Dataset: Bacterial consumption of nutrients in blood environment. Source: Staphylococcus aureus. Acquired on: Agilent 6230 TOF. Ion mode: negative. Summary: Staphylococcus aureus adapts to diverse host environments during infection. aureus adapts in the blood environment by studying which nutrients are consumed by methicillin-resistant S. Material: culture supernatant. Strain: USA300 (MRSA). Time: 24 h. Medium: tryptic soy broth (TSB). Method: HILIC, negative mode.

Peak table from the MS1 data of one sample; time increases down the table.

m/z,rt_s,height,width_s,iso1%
194.910,16,6.7e3,31,-
237.982,17,5.9e3,10,-
400.938,20,7.0e3,14,-
286.919,22,5.3e3,9,-
1037.983,29,6.6e3,24,-
235.096,32,5.5e3,11,-
239.086,33,5.4e3,15,-
377.070,44,4.1e4,4,-
253.016,44,3.3e4,4,-
277.019,44,1.9e4,6,25
337.039,44,7.3e3,8,-
105.960,44,6.4e3,6,-
231.031,45,4.5e4,5,-
201.021,45,4.2e4,6,12
309.043,45,3.3e4,4,25
172.991,45,2.7e4,5,-
331.104,45,2.5e4,5,-
291.068,45,2.0e4,5,-
245.010,45,1.9e4,4,-
363.037,45,1.7e4,6,-
244.965,45,1.6e4,4,-
230.010,45,1.3e4,4,-
349.025,45,1.2e4,7,-
114.933,45,1.1e4,7,-
400.943,45,1.0e4,41,-
154.974,45,8.1e3,5,-
436.036,45,7.4e3,6,-
243.067,45,7.2e3,4,-
256.995,45,6.7e3,6,-
198.989,45,6.5e3,4,-
1124.005,45,6.3e3,5,-
505.036,45,6.3e3,4,-
1138.017,45,5.8e3,5,-
393.064,45,5.3e3,5,-
349.873,46,3.7e4,6,-
518.090,46,3.6e4,6,32
1108.009,46,3.0e4,6,29
1158.987,46,1.9e4,10,31
379.966,46,1.8e4,11,-
336.949,46,1.4e4,4,-
